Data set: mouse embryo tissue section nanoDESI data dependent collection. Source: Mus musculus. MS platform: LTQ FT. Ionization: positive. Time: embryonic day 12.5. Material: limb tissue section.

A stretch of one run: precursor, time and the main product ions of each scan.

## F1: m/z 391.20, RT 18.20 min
{"msms": {"148.9872": 100, "167.0882": 24, "259.2469": 1, "260.7094": 12, "279.1397": 28, "333.2969": 1}}

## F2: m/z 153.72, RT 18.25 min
{"msms": {"56.9905": 2, "69.0139": 4, "70.8947": 5, "72.0359": 2, "79.0177": 7, "80.9501": 6, "83.0622": 8, "89.0390": 1, "92.9039": 24, "94.0907": 3, "95.0448": 20, "96.9985": 8, "107.1193": 22, "108.0527": 4, "109.0250": 27, "110.1405": 6, "111.1219": 16, "120.9231": 1, "123.0760": 5, "125.1130": 12, "126.0878": 3, "135.0292": 95, "136.1275": 100, "137.1431": 7, "139.1328": 1, "145.0150": 2}}

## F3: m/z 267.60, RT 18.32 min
{"msms": {"133.0811": 2, "136.0234": 2, "137.1201": 3, "141.0228": 7, "149.1647": 3, "150.9889": 3, "153.0319": 12, "155.0063": 3, "163.1522": 30, "169.1148": 4, "178.9907": 24, "179.9533": 3, "180.9967": 93, "182.0138": 10, "183.1574": 3, "185.0990": 3, "192.0365": 4, "193.1732": 5, "195.0569": 27, "196.0459": 5, "197.1035": 2, "207.0869": 8, "208.0280": 4, "209.1615": 10, "211.0072": 18, "221.0472": 5, "223.0225": 100, "224.1076": 17, "231.1474": 6, "232.1789": 2, "235.0499": 15, "236.1665": 9, "239.0815": 3, "249.1380": 27, "250.2036": 5, "251.1425": 5}}

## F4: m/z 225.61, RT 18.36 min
{"msms": {"81.0557": 4, "83.0160": 15, "84.0621": 5, "93.9050": 4, "104.9909": 8, "107.1416": 6, "108.0028": 6, "109.0411": 4, "111.0163": 12, "112.9771": 4, "123.0954": 7, "125.0163": 5, "135.0728": 6, "137.0425": 8, "141.0346": 9, "147.9206": 4, "150.1101": 6, "150.9636": 6, "153.0326": 9, "157.0990": 4, "165.0587": 49, "169.1320": 9, "175.1288": 5, "178.1948": 7, "179.1601": 21, "181.1154": 19, "182.1228": 7, "189.2215": 17, "191.1293": 6, "193.1422": 78, "197.1364": 13, "198.2033": 5, "207.1279": 100, "208.1377": 14, "209.1328": 16, "211.0271": 6}}

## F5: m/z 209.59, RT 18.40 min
{"msms": {"81.0463": 3, "82.8999": 4, "89.0385": 18, "93.0941": 9, "95.0854": 7, "97.0133": 6, "107.0438": 6, "110.9699": 19, "121.1156": 8, "122.9930": 7, "124.0385": 3, "125.1089": 4, "126.9695": 3, "133.1640": 5, "135.1678": 14, "138.0284": 5, "139.0486": 10, "145.0250": 4, "146.0875": 11, "149.0108": 25, "151.1279": 27, "153.0700": 8, "163.1519": 19, "163.9786": 3, "165.0382": 12, "167.0111": 11, "173.1784": 10, "177.0462": 41, "178.1879": 5, "179.0674": 4, "179.8333": 5, "181.1300": 8, "191.1416": 100, "191.9428": 22, "193.0115": 15, "194.1958": 5}}

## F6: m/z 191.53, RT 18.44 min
{"msms": {"59.0470": 16, "62.9315": 7, "82.9584": 5, "88.9302": 4, "91.0738": 2, "93.0435": 2, "95.0219": 5, "97.1221": 3, "101.0201": 34, "105.0622": 6, "107.0872": 31, "109.1112": 8, "115.0644": 46, "117.1216": 7, "119.0605": 14, "121.0628": 16, "122.9418": 23, "123.9402": 6, "131.0859": 15, "134.0511": 3, "135.1745": 58, "136.1282": 4, "145.1503": 12, "146.1185": 4, "147.1161": 5, "149.1512": 27, "150.1234": 3, "158.9360": 7, "160.0925": 2, "161.1665": 3, "162.9533": 17, "164.1669": 2, "173.0107": 100, "173.9759": 96, "174.9016": 23, "182.1485": 2}}

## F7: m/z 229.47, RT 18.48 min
{"msms": {"82.9439": 6, "89.0908": 2, "95.0985": 2, "98.9827": 2, "105.0544": 2, "108.1053": 5, "108.9614": 2, "111.0348": 17, "112.0900": 2, "115.1116": 2, "125.0697": 100, "127.0403": 7, "139.0550": 5, "141.0713": 1, "143.0208": 4, "144.9777": 3, "146.0122": 1, "147.0464": 1, "151.0365": 7, "154.9922": 5, "159.1392": 3, "161.0688": 7, "167.0441": 2, "169.1304": 5, "170.0043": 3, "171.1514": 2, "185.1006": 5, "188.1864": 2, "194.1634": 2, "197.1471": 14, "199.1416": 4, "202.1521": 6, "208.1758": 2, "211.2332": 15, "220.2101": 1}}

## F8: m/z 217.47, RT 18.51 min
{"msms": {"80.8831": 43, "83.0107": 6, "90.8864": 9, "95.0345": 6, "105.0929": 5, "107.1301": 7, "109.0807": 5, "111.1138": 12, "128.9970": 29, "133.0320": 5, "134.1068": 4, "135.0062": 12, "138.8979": 6, "141.0280": 5, "143.1376": 7, "145.0663": 6, "147.0840": 22, "148.9826": 6, "155.1524": 21, "157.0679": 23, "158.2005": 7, "159.0526": 6, "161.0582": 12, "168.1123": 4, "171.1300": 25, "171.9949": 4, "173.1427": 27, "174.1569": 7, "175.1515": 17, "176.1830": 4, "185.0967": 22, "186.1065": 6, "187.1032": 7, "189.1704": 11, "199.1673": 100, "200.1316": 19}}

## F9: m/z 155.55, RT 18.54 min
{"msms": {"56.9035": 1, "69.0646": 2, "70.9983": 4, "73.9849": 2, "81.1041": 9, "83.0828": 2, "85.0636": 7, "93.0969": 12, "95.0719": 23, "96.0304": 1, "97.0795": 9, "99.1311": 6, "109.0654": 50, "110.0777": 47, "111.0886": 7, "111.9880": 4, "113.0885": 7, "119.1264": 6, "123.0960": 12, "123.9164": 2, "125.0382": 3, "127.1172": 9, "128.1371": 2, "137.1266": 100, "138.1080": 14, "139.0452": 3, "140.0494": 3, "140.8231": 1}}

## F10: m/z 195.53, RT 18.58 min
{"msms": {"68.9452": 1, "82.9898": 1, "89.0733": 15, "95.0999": 2, "96.9843": 5, "107.0900": 2, "109.0960": 3, "111.0187": 2, "113.1190": 2, "118.9879": 1, "120.9886": 9, "123.1218": 4, "125.0706": 2, "133.1047": 14, "135.1068": 35, "136.0274": 3, "137.1565": 9, "138.1760": 1, "139.0373": 9, "149.0799": 11, "150.0485": 2, "151.1284": 13, "152.0883": 4, "153.1265": 5, "154.1632": 2, "159.0944": 5, "160.1207": 2, "163.1111": 79, "164.1584": 4, "165.1307": 3, "167.1424": 10, "168.2091": 2, "177.0374": 100, "178.1644": 11, "179.1458": 2, "180.1454": 2}}

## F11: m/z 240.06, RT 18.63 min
{"msms": {"105.9964": 2, "109.0480": 3, "110.9519": 17, "123.1282": 6, "123.8742": 4, "125.0939": 2, "135.0835": 13, "138.1133": 2, "141.1747": 4, "151.1125": 11, "153.0501": 56, "155.0631": 2, "163.0971": 29, "164.1280": 9, "165.1057": 9, "167.1455": 24, "171.1666": 2, "173.0085": 7, "177.1753": 6, "181.0410": 4, "183.1683": 5, "187.1510": 10, "193.2266": 2, "195.0573": 100, "196.1711": 10, "197.0556": 7, "203.1955": 6, "205.1380": 4, "207.1514": 20, "208.1867": 4, "211.1119": 2, "212.1644": 3, "221.1678": 52, "222.1996": 13, "223.1464": 6, "231.2387": 5}}

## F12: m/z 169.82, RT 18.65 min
{"msms": {"75.0411": 4, "80.9628": 4, "83.0582": 1, "84.9420": 3, "88.0982": 2, "95.0360": 16, "96.0942": 4, "97.1349": 1, "99.0405": 4, "108.0546": 1, "109.0346": 19, "111.1150": 8, "112.0337": 2, "113.0560": 3, "114.0599": 1, "123.1193": 23, "124.0353": 7, "125.0789": 16, "126.0550": 1, "127.1165": 3, "128.1188": 1, "137.0821": 18, "138.0562": 16, "139.1433": 1, "141.0999": 4, "142.0722": 4, "151.0182": 98, "151.9855": 100, "152.9948": 3, "154.0166": 4, "155.0525": 7}}

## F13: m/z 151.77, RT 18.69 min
{"msms": {"59.0356": 2, "81.0499": 3, "83.0116": 4, "89.0865": 15, "90.9630": 2, "93.0495": 10, "94.9544": 5, "105.0893": 3, "107.0336": 100, "109.0601": 33, "110.0672": 4, "121.1142": 2, "123.0425": 25, "124.1144": 3, "133.0674": 48, "134.0886": 5, "135.1389": 10}}

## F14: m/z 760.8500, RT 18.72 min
{"msms": {"280.9927": 34, "413.4389": 24, "417.7271": 34, "455.2031": 30, "468.0320": 23, "478.1429": 28, "479.3791": 24, "486.5316": 24, "489.5240": 24, "495.3020": 31, "496.5626": 21, "503.4709": 62, "504.3842": 65, "505.3452": 90, "506.3453": 25, "510.1191": 25, "517.1775": 23, "523.3893": 19, "531.4619": 56, "546.5339": 23, "571.5215": 20, "601.6486": 20, "616.1479": 24, "645.7732": 31, "651.1493": 23, "691.7443": 38, "693.3323": 26, "699.6101": 40, "700.5156": 21, "717.4865": 21, "727.4291": 31, "728.4526": 21, "729.5619": 97, "732.8828": 21, "741.2263": 100, "742.1519": 44}}

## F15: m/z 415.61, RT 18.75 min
{"msms": {"171.0532": 8, "171.9979": 4, "189.0327": 10, "190.0633": 7, "191.0995": 1, "235.1477": 2, "277.2061": 1, "301.0724": 39, "302.1698": 100, "303.2193": 13, "304.2072": 1, "325.0518": 1, "327.2686": 1, "371.3366": 4, "383.0735": 1, "384.3214": 1, "387.2729": 1, "397.3578": 3}}

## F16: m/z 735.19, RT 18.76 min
{"msms": {"283.2571": 24, "344.2861": 14, "419.1050": 18, "437.4096": 21, "452.4746": 25, "456.7264": 17, "473.6780": 18, "475.4539": 16, "478.3005": 61, "479.2046": 45, "480.1793": 16, "496.5091": 54, "507.6151": 14, "551.0649": 14, "552.3424": 24, "561.4500": 15, "569.5878": 22, "575.3762": 15, "589.7644": 14, "593.1774": 25, "599.4235": 20, "606.7253": 15, "617.5287": 14, "620.2931": 16, "650.3364": 14, "661.1560": 19, "666.9115": 47, "670.1508": 20, "675.4660": 23, "677.3428": 16, "698.9288": 17, "701.8362": 25, "702.6300": 29, "703.5781": 100, "716.8934": 59, "717.8044": 32}}

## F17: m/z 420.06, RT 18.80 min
{"msms": {"127.0501": 7, "142.1845": 5, "147.0901": 11, "197.2023": 7, "203.1306": 9, "211.2202": 6, "245.2810": 8, "255.1792": 10, "259.1430": 6, "274.7639": 8, "277.3126": 21, "282.8661": 9, "293.2058": 100, "294.2722": 8, "298.9960": 6, "305.2315": 8, "307.2076": 11, "321.2192": 66, "329.2634": 8, "331.2574": 8, "333.2309": 15, "334.2252": 11, "342.3515": 8, "347.0538": 13, "349.0357": 7, "351.2517": 18, "360.6670": 10, "361.3344": 21, "362.2682": 6, "375.2260": 9, "376.3390": 6, "383.3532": 8, "387.2941": 33, "401.3000": 49, "402.3714": 19, "410.3116": 8}}

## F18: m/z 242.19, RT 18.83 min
{"msms": {"106.9200": 11, "109.1053": 6, "111.0251": 5, "123.0730": 10, "125.0840": 4, "128.1358": 4, "135.1434": 9, "137.0224": 4, "143.0509": 4, "145.1030": 6, "149.1477": 7, "151.1280": 5, "153.0460": 16, "155.0018": 8, "157.1835": 6, "159.1199": 7, "169.1743": 5, "171.0934": 5, "173.1262": 7, "174.9378": 54, "179.0786": 4, "181.1277": 20, "185.1434": 9, "193.1807": 4, "195.0748": 11, "197.0267": 33, "199.0104": 25, "201.1166": 4, "205.2133": 16, "209.1033": 85, "210.1288": 30, "211.1441": 21, "213.1616": 7, "223.0682": 100, "224.0501": 18, "225.1050": 26}}

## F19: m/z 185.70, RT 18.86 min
{"msms": {"70.9315": 2, "81.0675": 1, "83.0613": 2, "85.0429": 2, "87.0981": 3, "92.9723": 2, "95.1301": 1, "96.9802": 3, "99.0031": 2, "106.9917": 2, "108.9733": 4, "111.0837": 4, "112.9912": 1, "121.0988": 2, "123.1044": 2, "125.0713": 8, "127.0996": 2, "129.1478": 3, "139.1344": 9, "141.0762": 3, "149.0543": 13, "153.0482": 21, "154.0110": 2, "157.0394": 12, "158.0145": 1, "167.0962": 100, "168.0328": 13}}

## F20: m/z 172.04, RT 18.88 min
{"msms": {"62.9796": 3, "69.0066": 4, "83.0469": 8, "84.9396": 10, "89.0847": 9, "90.9678": 2, "94.9556": 9, "97.0612": 9, "98.9536": 4, "101.8604": 3, "105.0061": 13, "107.1114": 5, "109.1233": 6, "110.0233": 6, "111.0461": 13, "112.0377": 5, "113.1346": 11, "114.9884": 6, "116.1131": 9, "117.1064": 5, "126.0652": 4, "126.8817": 3, "128.8358": 6, "130.1192": 9, "131.1096": 11, "135.1048": 16, "136.0094": 9, "137.1372": 7, "138.9955": 14, "140.0019": 3, "142.1883": 2, "143.1296": 6, "153.1127": 100, "154.1256": 32, "155.0641": 18, "158.0809": 2}}

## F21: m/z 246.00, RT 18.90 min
{"msms": {"81.0052": 8, "84.8973": 51, "107.0462": 6, "109.0104": 4, "112.0055": 5, "116.9701": 4, "126.9217": 12, "129.1145": 8, "134.0746": 19, "140.0675": 5, "140.9558": 28, "142.0035": 9, "148.1555": 7, "149.1372": 4, "160.1008": 7, "161.1142": 13, "171.1048": 14, "175.1470": 11, "177.0146": 32, "177.9758": 8, "185.1056": 6, "186.0722": 11, "187.1069": 100, "188.0852": 6, "189.2010": 8, "200.0378": 19, "201.1328": 19, "209.1093": 7, "213.0896": 19, "214.1385": 5, "215.1221": 8, "217.2385": 7, "218.2351": 4, "227.1785": 25, "228.2250": 37, "229.2138": 26}}

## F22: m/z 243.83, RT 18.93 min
{"msms": {"82.9009": 11, "98.9302": 3, "106.9187": 30, "108.0213": 4, "112.0520": 10, "114.8741": 2, "124.9852": 2, "127.0449": 4, "128.0566": 3, "129.0943": 2, "139.0846": 5, "141.0784": 2, "144.9561": 4, "146.0228": 2, "151.0675": 3, "154.9443": 8, "155.9382": 5, "156.9310": 6, "158.9427": 5, "168.0579": 4, "169.0019": 3, "170.9895": 2, "173.1417": 3, "174.9854": 100, "175.9143": 10, "180.9995": 5, "183.1086": 2, "185.0103": 12, "186.0128": 11, "197.0898": 9, "198.9280": 39, "208.2354": 5, "211.1055": 9, "212.9098": 3, "225.0373": 16, "226.2613": 24}}
